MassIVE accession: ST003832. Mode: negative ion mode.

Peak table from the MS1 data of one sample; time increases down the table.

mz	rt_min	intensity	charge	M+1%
360.058	12.66	4.1e5	1	15
333.047	12.66	1.8e5	1	14
495.027	12.66	7.1e4	-	-
363.039	12.66	6.8e4	1	13
321.047	12.66	4.4e4	-	-
186.041	12.67	2.7e5	1	8
304.079	12.67	2.3e5	1	9
197.007	12.67	1.6e5	-	-
268.992	12.67	1.5e5	-	-
385.064	12.67	7.5e4	1	18
344.979	12.67	6.0e4	-	-
138.985	12.67	4.7e4	-	-
286.069	12.67	4.5e4	-	-
175.033	12.69	6.7e4	-	-
174.017	12.69	5.6e4	-	-
318.048	12.71	4.9e4	-	-
390.069	12.72	4.1e5	-	-
263.041	12.72	7.9e4	-	-
290.975	12.72	6.7e4	-	-
175.086	12.72	5.2e4	-	-
175.015	12.74	5.1e4	-	-
391.072	12.77	6.6e4	1	21
349.042	12.80	7.4e4	-	-
319.032	12.82	3.5e5	1	11
383.048	12.82	3.8e4	-	-
330.048	12.87	2.1e5	1	14
233.031	12.87	1.2e5	-	-
461.059	12.87	5.2e4	1	25
422.089	12.87	7.3e4	-	-
326.044	12.98	7.0e4	-	-
348.026	12.98	3.7e4	-	-
307.066	13.00	4.4e4	-	-
344.027	13.00	8.0e4	1	15
521.060	13.00	4.1e4	-	-
367.053	13.10	1.2e5	-	-
376.053	13.10	3.7e4	-	-
337.042	13.11	1.5e5	1	14
212.021	13.11	1.0e5	-	-
123.902	13.11	1.0e5	-	-
356.977	13.11	3.7e4	-	-
78.959	13.13	5.0e4	-	-
521.984	13.18	4.5e5	-	-
523.977	13.18	3.7e4	-	-
547.945	13.18	5.0e4	-	-
543.969	13.18	3.6e4	-	-
543.950	13.21	1.3e5	1	41
445.009	13.21	4.8e4	-	-
320.027	13.21	4.4e4	-	-
361.042	13.23	3.0e5	-	-
271.473	13.24	6.6e4	-	-
272.969	13.24	5.6e4	2	27
141.020	13.24	4.1e4	-	-
546.942	13.26	1.5e5	-	-
579.029	13.26	1.0e5	-	-
580.027	13.26	8.2e4	1	29
522.985	13.26	7.5e4	-	-
240.871	13.26	6.1e4	-	-
321.047	13.26	4.6e4	-	-
234.873	13.26	4.1e4	-	-
545.950	13.26	4.0e4	-	-
465.095	13.26	3.8e4	1	14
362.045	13.28	4.5e4	1	28
518.080	13.29	7.0e4	-	-
238.871	13.29	4.5e4	-	-
237.872	13.29	4.5e4	-	-
568.927	13.29	3.6e4	1	28
312.037	13.31	1.4e5	-	-
110.025	13.34	3.0e5	-	-
159.030	13.39	4.4e4	-	-
231.015	13.42	6.8e4	-	-
300.037	13.42	4.5e4	-	-
245.031	13.44	4.7e4	-	-
346.043	13.46	6.6e4	1	20
110.025	13.52	2.5e5	-	-
198.955	13.52	8.3e4	-	-
166.999	13.52	5.6e4	-	-
298.914	13.52	5.5e4	-	-
208.977	13.52	3.9e4	-	-
347.027	13.55	3.4e5	1	16
166.055	13.55	2.1e5	-	-
232.925	13.55	9.6e4	-	-
226.997	13.55	6.4e4	-	-
251.016	13.55	5.1e4	-	-
194.940	13.55	3.8e4	-	-
239.141	13.55	3.8e4	-	-
254.016	13.60	8.7e4	-	-
145.099	13.60	6.5e4	-	-
174.955	13.62	3.7e4	-	-
153.113	13.65	1.8e5	-	-
188.940	13.65	7.8e4	-	-
228.932	13.70	5.3e4	-	-
148.986	13.75	3.7e4	-	-
142.999	13.78	1.6e5	-	-
331.032	13.80	6.1e4	-	-
292.979	13.83	5.8e4	-	-
370.956	13.83	6.6e4	1	16
440.023	13.86	3.7e4	-	-
364.027	13.88	2.0e5	-	-
319.032	13.88	1.6e5	-	-
317.016	13.88	1.3e5	1	13
